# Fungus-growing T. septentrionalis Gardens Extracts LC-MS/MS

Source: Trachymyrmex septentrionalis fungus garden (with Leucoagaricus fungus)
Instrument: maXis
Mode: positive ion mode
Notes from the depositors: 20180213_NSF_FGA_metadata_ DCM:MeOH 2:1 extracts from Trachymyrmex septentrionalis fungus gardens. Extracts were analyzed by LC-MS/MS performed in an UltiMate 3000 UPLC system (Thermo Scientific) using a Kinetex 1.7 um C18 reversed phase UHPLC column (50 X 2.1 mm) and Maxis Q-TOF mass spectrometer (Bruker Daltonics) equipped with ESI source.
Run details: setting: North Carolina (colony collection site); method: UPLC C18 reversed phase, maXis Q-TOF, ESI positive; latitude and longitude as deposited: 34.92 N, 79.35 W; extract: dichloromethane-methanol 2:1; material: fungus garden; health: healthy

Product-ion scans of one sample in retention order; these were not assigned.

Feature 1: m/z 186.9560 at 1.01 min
Peak m/z	Abund
118.941	100
100.931	57
128.936	43
97.967	41
118.968	38
116.970	30
135.944	28
136.952	24
113.962	19
126.967	17
117.934	13
124.967	10
98.955	9
141.957	7
114.952	7
132.981	7
102.934	6
99.963	6
134.951	6
127.971	5
137.956	5
147.960	5

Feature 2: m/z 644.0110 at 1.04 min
Peak m/z	Abund
644.009	100
602.042	18
602.004	14
385.005	12
220.937	11
318.988	11
603.023	10
294.949	9
562.997	8
641.026	6
556.951	6
619.982	6
331.836	6
560.021	5
582.030	5
331.962	5
457.990	4
639.979	3
339.682	3

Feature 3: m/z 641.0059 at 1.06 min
Peak m/z	Abund
602.024	100
640.997	22
369.049	20
603.020	17
291.946	16
309.994	15
311.991	13
290.933	13
467.004	12
372.388	11
457.986	11
446.811	10
477.085	10
593.074	10
517.989	9
638.919	9
438.949	8
383.030	7
354.805	6
495.089	6
594.146	5
596.894	5

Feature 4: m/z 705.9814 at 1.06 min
Peak m/z	Abund
602.015	100
705.980	91
644.005	80
645.018	29
322.966	18
575.953	16
581.981	15
115.035	15
455.986	14
613.419	14
641.005	14
540.007	14
437.032	13
476.905	13
488.927	13
685.976	13
665.959	12
505.210	12
562.011	12
120.975	11
599.968	11
622.052	11

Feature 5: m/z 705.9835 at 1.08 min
Peak m/z	Abund
705.987	100
644.008	49
602.047	42
603.028	21
622.035	20
180.135	15
267.053	13
685.991	12
541.954	11
562.703	11
317.109	10
657.984	10
372.940	10
529.894	9
666.012	9
546.977	9
573.018	9
535.931	8
703.990	8
455.907	7
497.909	7
703.092	6

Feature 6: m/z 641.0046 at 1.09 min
Peak m/z	Abund
602.020	100
641.009	61
603.042	43
392.870	28
435.974	27
309.997	21
457.984	20
521.994	19
395.172	18
537.993	18
604.032	17
399.933	15
168.091	15
407.070	14
420.945	13
639.243	13
496.000	12
507.959	12
499.939	12
528.665	11
623.996	11
599.963	10

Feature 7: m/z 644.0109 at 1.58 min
Peak m/z	Abund
602.020	100
644.010	96
319.986	21
457.465	16
602.064	15
466.971	14
285.989	13
280.981	12
251.057	11
349.031	10
233.935	10
367.154	10
454.006	10
637.997	10
371.954	10
558.005	9
603.010	9
539.982	9
608.070	9
455.980	8
639.950	8
537.108	7

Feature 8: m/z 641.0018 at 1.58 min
Peak m/z	Abund
602.017	100
641.006	43
603.022	20
171.085	19
582.016	14
435.972	12
402.022	12
558.014	11
439.094	11
520.007	10
544.888	10
351.957	10
393.963	10
509.336	8
539.991	7
516.104	6

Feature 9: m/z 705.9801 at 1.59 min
Peak m/z	Abund
705.982	100
644.012	48
602.020	39
622.031	27
645.014	23
325.218	12
691.197	12
563.016	11
678.993	9
303.055	9
371.990	9
646.003	9
582.014	8
603.028	8
320.876	7
582.042	7
507.108	7
562.008	6
553.949	6
685.981	6
685.936	5
644.930	5

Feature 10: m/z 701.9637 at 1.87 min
Peak m/z	Abund
644.013	100
602.022	44
154.051	17
456.920	16
453.984	15
645.024	13
331.949	12
622.052	12
693.051	12
514.925	11
382.882	10
549.883	10
621.977	9
686.002	9
579.956	8
695.955	8
532.073	8
327.850	7
565.187	7
393.000	5

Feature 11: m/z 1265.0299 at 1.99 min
Peak m/z	Abund
644.012	100
935.117	17
623.036	14
624.364	13
597.769	13
932.474	12
1189.347	10
1039.218	9
621.531	9
1098.559	9
825.431	9
647.006	8
815.863	8
644.088	7
922.640	7
1111.748	7
645.886	7
636.216	7
645.019	7
1113.938	7
1201.870	7
644.849	6

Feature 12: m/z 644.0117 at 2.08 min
Peak m/z	Abund
602.020	100
639.997	16
582.018	16
582.054	14
639.956	13
510.575	11
413.985	11
387.056	10
592.222	9
538.004	8
604.009	8
599.948	8
601.271	7
603.034	7
621.945	7
518.000	7
311.948	7
394.907	7
475.958	7
527.061	7
528.237	6
541.007	6

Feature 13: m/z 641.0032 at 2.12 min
Peak m/z	Abund
602.028	100
603.047	19
540.005	16
562.001	14
338.002	12
455.986	12
459.973	12
465.168	11
621.963	10
424.027	10
393.957	9
555.781	9
287.945	9
562.043	9
499.979	9
539.006	9
450.036	9
478.966	8
473.989	8
637.984	8
518.003	7
520.765	6

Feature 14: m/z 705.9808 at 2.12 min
Peak m/z	Abund
644.009	100
705.983	81
582.006	41
602.024	34
622.024	21
274.001	20
409.916	15
659.976	12
438.195	12
270.021	11
364.986	11
680.986	11
690.009	11
295.042	10
623.034	10
331.948	10
602.982	10
518.001	9
531.720	9
583.066	9
645.013	9
539.220	9

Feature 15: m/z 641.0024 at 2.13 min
Peak m/z	Abund
602.024	100
640.999	13
159.119	11
388.017	9
603.040	9
542.211	8
603.943	8
369.059	7
457.988	7
292.790	6
582.015	6
443.918	5
605.064	5
344.889	5
444.082	5
601.926	5
585.023	5
477.995	4
602.226	4
433.080	4
540.016	4

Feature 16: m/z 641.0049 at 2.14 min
Peak m/z	Abund
602.020	100
641.002	40
603.026	19
403.005	10
522.010	8
309.033	8
151.111	7
623.501	7
120.977	7
532.802	6
271.889	6
300.983	6
501.737	5
414.260	5
496.968	5
617.935	5
494.947	4
601.930	4

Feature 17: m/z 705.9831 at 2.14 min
Peak m/z	Abund
644.010	100
602.023	42
645.001	31
448.511	23
374.902	23
465.125	21
518.015	21
444.269	18
394.979	17
395.034	16
685.990	15
333.943	13
646.029	13
449.983	13
467.789	13
105.036	12
519.011	12
623.031	12
241.997	12
612.003	11
576.960	11
375.071	10

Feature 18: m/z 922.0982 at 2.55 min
Peak m/z	Abund
301.070	100
302.077	20
303.069	13
677.779	5
568.558	5
471.032	4

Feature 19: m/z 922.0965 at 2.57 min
Peak m/z	Abund
301.074	100
302.071	12
303.069	6
427.491	6
594.103	5
752.684	5
110.031	4
722.484	4

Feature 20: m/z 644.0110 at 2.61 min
Peak m/z	Abund
602.024	100
644.013	43
620.978	18
582.010	17
238.980	17
146.980	16
352.161	16
584.006	16
568.905	16
604.033	15
343.153	14
579.981	14
181.085	13
540.006	13
518.013	12
269.997	12
276.045	12
326.971	11
565.029	11
603.014	10
437.942	10
393.978	10

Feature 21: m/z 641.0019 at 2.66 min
Peak m/z	Abund
602.024	100
602.092	32
540.015	23
638.004	20
641.000	20
323.745	20
327.174	19
639.170	16
259.090	15
529.998	15
561.998	15
343.082	15
491.014	14
458.068	14
409.182	14
299.990	13
600.523	13
335.141	12
353.181	12
630.994	12
369.176	12
603.022	12

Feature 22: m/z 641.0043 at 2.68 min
Peak m/z	Abund
602.030	100
373.985	10
582.068	10
125.096	9
409.223	9
478.909	9
518.009	9
638.232	9
530.873	8
310.067	7
455.999	7
352.977	7
394.971	7
478.983	6
630.977	6
641.013	6
402.804	6
391.029	6
603.020	6
624.071	6
405.000	6
540.006	6

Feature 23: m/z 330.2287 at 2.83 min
Peak m/z	Abund
116.106	100
123.119	56
115.039	42
330.230	30
117.108	21
195.100	14
145.098	13
234.992	13
105.031	12
164.984	11
235.124	11
130.038	11
170.003	10
198.185	10
186.000	10
218.866	10
193.005	10
135.069	9
197.087	9
142.128	8
198.039	8
202.855	7

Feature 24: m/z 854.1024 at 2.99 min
Peak m/z	Abund
644.015	100
233.076	76
646.034	12
613.868	12
489.028	11
295.076	11
314.140	10
201.017	10
644.106	10
437.073	9
126.052	9
561.108	9
624.053	8
603.878	8
237.064	8
522.040	8
321.051	8
384.044	8
642.583	8
379.127	7
643.947	7
661.931	7

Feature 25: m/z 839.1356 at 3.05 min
Peak m/z	Abund
218.115	100
389.101	10
328.008	10
497.134	10
443.141	9
264.008	9
413.019	9
555.885	9
486.128	8
522.104	8
582.047	8
261.017	7
662.801	7
373.038	7
385.243	7
657.181	7
519.167	7
358.174	6
214.913	6
378.928	6
223.175	6
219.097	6

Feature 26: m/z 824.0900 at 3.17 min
Peak m/z	Abund
203.067	100
644.004	39
204.065	13
420.504	10
363.030	10
505.106	10
199.112	9
489.174	9
363.841	9
601.234	8
279.023	8
319.066	7
459.115	7
203.036	7
644.378	7
391.160	7
419.100	7
657.088	7
418.113	7
235.174	7
235.161	7
338.224	6

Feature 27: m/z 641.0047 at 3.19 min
Peak m/z	Abund
602.026	100
518.009	30
641.009	21
549.135	21
622.055	20
123.080	18
300.978	18
221.078	18
605.103	17
551.653	17
298.050	17
519.041	17
159.063	16
446.665	16
455.172	15
318.063	15
328.128	15
179.069	15
377.226	15
637.981	14
272.086	14
280.982	14

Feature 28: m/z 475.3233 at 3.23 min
Peak m/z	Abund
475.322	100
220.154	16
248.133	14
376.168	13
379.216	13
311.123	13
319.142	13
323.129	12
170.854	11
153.078	11
209.026	11
295.207	10
309.115	10
255.908	10
227.068	9
473.259	9
439.095	8
251.255	8
241.125	5
238.121	5

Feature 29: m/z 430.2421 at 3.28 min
Peak m/z	Abund
216.124	100
159.062	61
115.037	28
102.090	19
123.118	16
430.246	13
242.135	12
217.125	9
99.043	9
353.119	5
103.068	5
341.215	4
236.021	4
216.168	4
344.128	4
183.085	4
378.204	4

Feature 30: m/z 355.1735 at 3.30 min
Peak m/z	Abund
355.170	100
204.055	11
278.042	10
281.072	10
147.079	9
175.073	9
132.104	9
200.027	9
107.083	9
189.088	8
201.050	8
100.988	8
227.123	8
210.048	8
199.097	7
274.066	7
196.882	7
214.093	7
353.199	7
165.088	6
267.111	6
353.112	4

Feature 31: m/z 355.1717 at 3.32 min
Peak m/z	Abund
355.169	100
139.111	16
185.051	14
159.106	13
203.061	13
149.108	13
198.080	12
223.108	12
180.967	12
173.082	12
108.088	11
213.092	11
305.136	11
106.981	11
282.142	10
193.118	10
193.083	10
204.987	9
261.037	9
179.109	9
259.087	9
137.019	9

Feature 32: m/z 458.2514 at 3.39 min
Peak m/z	Abund
184.075	100
127.069	17
132.052	14
241.155	13
182.052	12
227.110	12
285.083	12
192.099	12
186.990	11
109.066	11
207.024	11
259.120	10
442.233	10
182.990	10
179.070	9
329.841	8
239.123	8
426.181	8
118.003	8
269.930	8
456.232	7
353.137	7

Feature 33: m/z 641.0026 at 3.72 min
Peak m/z	Abund
602.021	100
540.003	29
603.020	18
582.012	17
455.984	16
114.092	15
334.674	15
377.160	15
597.248	15
334.090	15
359.125	14
365.287	14
159.116	14
393.048	14
593.168	14
192.035	14
326.060	13
132.055	13
393.972	13
369.119	12
207.140	12
607.177	12

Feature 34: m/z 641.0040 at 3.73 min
Peak m/z	Abund
602.031	100
407.013	20
296.062	20
601.752	19
552.500	15
418.003	15
582.043	15
286.146	14
328.992	14
217.162	14
206.993	13
544.274	13
395.190	13
411.039	13
361.172	13
277.093	13
534.764	13
260.122	12
623.018	12
565.250	12
277.268	11
366.203	11

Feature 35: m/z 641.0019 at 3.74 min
Peak m/z	Abund
602.024	100
640.992	70
540.008	32
249.111	25
187.079	24
512.090	23
631.010	23
444.176	22
525.252	21
603.044	20
518.021	18
352.653	16
427.192	16
207.112	15
151.126	15
201.137	15
538.021	15
359.129	15
379.206	15
597.173	15
390.060	14
594.232	14

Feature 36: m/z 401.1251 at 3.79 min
Peak m/z	Abund
194.092	100
223.058	52
207.026	40
221.112	24
177.166	23
133.098	23
151.069	20
133.064	20
221.128	20
316.976	20
307.237	18
308.995	18
137.056	18
165.122	18
179.069	18
201.127	17
134.037	16
163.074	16
325.072	16
193.023	16
397.045	16
211.158	16

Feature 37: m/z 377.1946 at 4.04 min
Peak m/z	Abund
135.078	100
209.112	81
210.119	45
119.087	44
136.082	44
211.115	28
135.097	28
161.078	25
269.163	21
297.154	21
109.101	20
235.053	19
252.140	18
377.194	17
159.116	17
251.146	17
287.771	17
231.173	17
299.122	16
159.080	16
249.074	16
205.066	15

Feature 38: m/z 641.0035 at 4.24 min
Peak m/z	Abund
602.021	100
133.082	38
327.165	22
500.102	21
120.971	20
641.012	20
603.024	19
109.102	18
597.235	18
414.158	18
468.997	17
623.061	17
149.081	16
577.057	16
253.078	16
328.992	16
151.070	15
107.044	15
481.114	15
540.047	15
259.946	15
291.092	15

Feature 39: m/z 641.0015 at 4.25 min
Peak m/z	Abund
602.022	100
147.042	24
540.023	23
297.096	21
333.169	20
388.119	20
460.286	20
456.051	20
303.103	20
641.008	19
220.176	18
628.113	18
361.107	17
477.999	17
237.141	17
263.111	17
149.097	16
529.289	16
250.077	16
528.760	16
379.050	15
153.092	15

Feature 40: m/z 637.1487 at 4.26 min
Peak m/z	Abund
147.044	100
602.021	17
287.053	14
243.034	12
582.014	11
245.126	10
390.126	10
119.050	10
560.017	10
181.051	9
135.079	9
235.096	9
635.405	9
128.073	9
299.054	8
147.097	8
319.854	8
560.361	8
173.045	8
145.098	7
483.020	7
533.966	7

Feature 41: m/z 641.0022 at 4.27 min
Peak m/z	Abund
602.025	100
147.045	55
153.084	53
148.054	49
638.353	47
539.997	41
603.044	37
333.171	36
388.244	33
331.078	32
373.189	31
97.068	31
452.267	31
597.328	31
393.133	30
545.151	30
421.179	29
385.177	29
522.147	27
593.287	26
365.167	26
445.156	26

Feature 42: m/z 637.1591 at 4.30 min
Peak m/z	Abund
287.054	100
147.046	90
602.030	27
493.155	18
192.136	17
407.154	16
411.068	16
256.123	15
133.069	15
155.035	15
271.137	15
133.091	15
216.074	14
548.131	14
603.272	14
427.712	14
353.046	14
419.172	14
264.168	14
312.160	13
540.034	13
184.068	13

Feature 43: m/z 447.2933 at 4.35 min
Peak m/z	Abund
427.205	100
352.042	78
117.053	74
313.187	72
259.163	72
159.077	69
389.167	67
275.105	66
289.010	66
321.200	66
361.136	66
255.143	65
331.207	63
116.001	62
165.090	61
125.057	60
371.077	60
187.153	56
135.075	55
192.065	55
340.283	55
174.142	54

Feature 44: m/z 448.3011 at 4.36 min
Peak m/z	Abund
448.307	100
157.102	10
122.070	5
386.269	5
177.004	5
119.068	5
151.067	5
182.106	5
351.171	5
194.865	5
341.230	5
413.151	4
193.124	4
149.133	4
199.108	4
320.221	4
159.076	4
187.074	4
345.179	4
373.193	4
324.264	4
289.194	4

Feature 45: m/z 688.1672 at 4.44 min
Peak m/z	Abund
133.085	100
221.139	35
177.111	34
283.173	29
300.194	21
602.071	21
670.175	20
155.096	20
308.947	20
230.094	20
117.056	19
642.378	19
168.102	18
222.048	18
159.102	18
337.693	18
581.887	18
679.415	18
102.068	18
165.089	18
519.095	18
157.101	17

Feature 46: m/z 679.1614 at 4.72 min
Peak m/z	Abund
147.042	100
148.045	16
287.048	16
288.054	16
178.124	14
109.016	13
513.608	12
229.069	11
379.284	11
391.108	10
677.357	10
461.228	10
127.042	10
333.183	10
342.100	10
266.839	9
554.338	9
658.762	9
556.256	9
615.259	9
578.004	9
456.046	8

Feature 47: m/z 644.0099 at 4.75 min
Peak m/z	Abund
602.024	100
644.015	31
195.109	23
441.507	22
376.200	21
370.199	19
450.154	19
420.994	18
177.108	18
301.174	18
227.056	18
599.297	18
380.995	18
439.295	18
311.137	17
133.086	16
415.104	16
582.014	16
621.993	16
303.151	16
193.125	15
275.163	15

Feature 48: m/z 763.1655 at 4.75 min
Peak m/z	Abund
763.158	100
477.116	67
239.071	27
313.060	24
352.128	20
159.108	17
562.244	17
115.076	17
334.116	17
699.002	16
377.262	16
471.351	15
474.249	15
487.293	15
587.082	15
184.070	15
599.334	15
759.413	15
560.754	15
680.047	15
395.966	15
314.113	14

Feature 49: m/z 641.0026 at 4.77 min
Peak m/z	Abund
602.019	100
184.072	45
320.996	24
410.089	24
223.094	23
565.366	22
221.154	20
385.052	20
250.143	20
390.067	20
419.244	19
131.013	19
275.820	18
111.114	18
329.011	18
398.186	17
352.028	16
265.125	16
167.062	16
252.164	16
541.178	15
639.236	14

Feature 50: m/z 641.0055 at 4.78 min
Peak m/z	Abund
602.026	100
149.099	39
637.976	29
539.997	27
601.962	26
163.101	26
452.809	25
639.376	22
193.125	22
161.134	20
555.300	20
519.984	19
558.323	19
600.207	19
568.786	18
184.069	18
133.084	18
398.996	18
272.024	18
364.223	18
628.413	18
310.993	17

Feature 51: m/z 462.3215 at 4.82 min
Peak m/z	Abund
462.318	100
171.115	12
159.073	10
214.133	9
251.188	9
205.897	9
181.088	8
197.076	8
352.708	8
376.154	8
283.145	7
147.041	7
161.091	7
275.142	7
433.261	7
165.085	7
119.084	7
147.123	7
109.024	7
148.120	7
153.028	7
237.163	7

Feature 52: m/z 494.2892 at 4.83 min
Peak m/z	Abund
335.260	100
243.210	24
297.253	14
435.212	14
149.093	13
313.034	13
439.314	13
104.058	12
133.114	12
228.093	12
137.127	11
95.049	11
217.113	10
164.152	10
213.102	10
239.152	10
339.924	10
305.679	10
354.144	10
199.118	9
372.159	9
163.149	9

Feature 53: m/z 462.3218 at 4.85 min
Peak m/z	Abund
462.328	100
147.044	15
345.216	9
247.132	9
147.079	8
189.050	8
191.122	7
185.095	7
260.173	7
394.219	7
221.128	7
192.903	7
415.237	7
109.063	7
242.850	7
135.116	7
99.074	6
161.115	6
417.215	6
280.003	6
219.100	6
323.130	6

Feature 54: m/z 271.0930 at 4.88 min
Peak m/z	Abund
129.069	100
240.234	33
124.085	15
241.240	15
195.132	14
127.059	14
156.003	12
171.125	12
240.195	12
243.066	12
183.120	11
187.045	9
129.845	6

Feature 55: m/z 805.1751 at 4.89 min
Peak m/z	Abund
519.124	100
147.043	74
520.133	47
148.051	28
313.077	17
459.106	17
147.124	15
325.006	14
373.090	14
547.069	12
619.093	11
357.197	11
521.128	11
563.138	11
289.143	11
161.022	10
320.984	10
805.169	10
295.062	10
521.171	10
394.692	9
487.214	9

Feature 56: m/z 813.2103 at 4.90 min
Peak m/z	Abund
147.043	100
357.175	13
493.150	11
441.206	11
120.050	10
473.209	10
165.107	10
673.854	10
327.095	9
561.215	9
289.165	9
137.132	9
635.413	9
411.211	9
442.232	8
475.322	8
668.382	8
149.042	8
233.120	8
541.303	8
468.302	8
749.008	8

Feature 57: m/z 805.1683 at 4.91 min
Peak m/z	Abund
519.126	100
147.043	60
520.124	28
805.160	16
460.108	14
459.112	12
279.076	12
521.130	10
313.067	9
513.001	9
169.023	8
506.743	7
494.079	7
435.233	7
355.076	7
441.063	7
265.174	7
551.007	6
550.177	6
143.088	6
287.048	6
523.132	6

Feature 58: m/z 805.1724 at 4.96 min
Peak m/z	Abund
519.117	100
147.042	27
805.163	22
520.133	22
521.111	13
459.112	10
180.066	10
355.084	9
313.085	8
149.098	8
195.083	8
443.522	7
696.997	7
239.146	7
498.147	7
481.256	7
500.061	6
495.126	6
622.026	6
487.109	6
184.081	6
765.124	6

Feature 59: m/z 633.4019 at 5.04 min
Peak m/z	Abund
471.345	100
472.347	40
235.167	11
425.351	9
471.421	7
191.182	6
137.135	6
165.127	6
245.192	5
426.334	4
473.352	4
469.342	4

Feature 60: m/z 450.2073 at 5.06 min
Peak m/z	Abund
188.141	100
390.194	48
270.132	33
105.067	33
223.015	28
345.166	26
133.106	25
205.907	25
113.963	25
127.121	24
184.071	23
330.179	22
150.098	21
413.207	21
391.201	21
180.099	18
272.139	18
110.072	18
129.064	18
141.958	18
138.092	17
245.160	17

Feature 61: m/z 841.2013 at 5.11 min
Peak m/z	Abund
147.043	100
119.050	19
148.045	13
287.069	7
297.070	6
351.124	6
509.310	6
361.211	5
163.066	5
277.108	5
303.047	5
559.028	5
387.149	4
463.222	4
222.074	4
522.074	4
197.110	4
318.994	4
619.249	4

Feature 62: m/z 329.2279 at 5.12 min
Peak m/z	Abund
329.229	100
154.079	16
127.059	15
130.078	14
295.105	13
233.088	13
163.074	13
251.018	12
110.061	12
171.051	11
191.084	11
226.097	11
163.111	11
269.004	11
195.112	10
211.117	10
300.878	10
221.049	10
96.960	9
232.023	9
99.975	8
209.085	8

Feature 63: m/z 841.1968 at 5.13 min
Peak m/z	Abund
147.043	100
119.048	22
184.068	21
469.663	17
121.030	16
144.077	16
161.002	15
837.509	15
239.082	14
325.022	13
472.171	12
802.397	12
147.102	12
232.069	12
178.052	11
321.100	11
340.152	11
366.244	11
359.200	11
556.160	11
795.470	11
469.317	11
